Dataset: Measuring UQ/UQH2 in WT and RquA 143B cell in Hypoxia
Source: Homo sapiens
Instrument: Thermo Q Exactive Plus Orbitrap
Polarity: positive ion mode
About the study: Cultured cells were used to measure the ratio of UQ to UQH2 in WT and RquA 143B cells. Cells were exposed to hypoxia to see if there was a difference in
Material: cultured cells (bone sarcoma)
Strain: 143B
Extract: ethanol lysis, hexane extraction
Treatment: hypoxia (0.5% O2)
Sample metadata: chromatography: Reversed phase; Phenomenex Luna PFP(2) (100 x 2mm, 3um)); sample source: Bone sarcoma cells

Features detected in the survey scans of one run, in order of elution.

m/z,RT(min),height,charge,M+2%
790.633,5.48,1.6e5,-,-
861.641,5.49,4.7e4,-,-
861.649,5.49,4.4e4,-,-
602.615,5.50,5.7e4,-,-
728.539,5.53,4.5e4,-,-
638.651,5.53,3.7e4,-,-
722.602,5.53,3.8e4,-,-
662.679,5.54,8.6e4,-,-
825.664,5.54,4.3e4,-,-
621.632,5.55,4.0e4,-,-
728.527,5.55,5.1e4,-,-
844.675,5.55,4.6e4,-,-
663.686,5.56,3.9e4,-,-
704.566,5.56,5.1e4,-,-
724.512,5.56,3.8e4,-,-
722.613,5.56,3.9e4,-,-
741.554,5.57,3.7e4,-,-
776.636,5.58,6.9e4,1,-
704.567,5.61,4.7e4,-,-
700.661,5.64,5.8e4,-,-
752.537,5.64,4.9e4,-,-
730.559,5.64,4.3e4,1,-
865.680,5.64,4.3e4,-,-
887.680,5.64,4.2e4,-,-
656.501,5.65,4.5e4,1,-
791.573,5.65,5.3e4,-,-
643.661,5.65,3.9e4,-,-
698.553,5.65,3.8e4,1,-
852.710,5.65,1.5e5,-,-
870.686,5.65,9.3e4,1,-
602.610,5.65,5.9e4,-,-
848.353,5.65,4.4e4,1,-
722.613,5.65,3.9e4,-,-
886.647,5.65,5.8e4,-,-
887.665,5.65,4.9e4,-,-
646.639,5.65,3.8e4,1,-
847.684,5.66,4.1e4,-,-
704.579,5.67,5.8e4,-,-
846.670,5.67,4.0e4,-,-
849.032,5.67,3.8e4,-,-
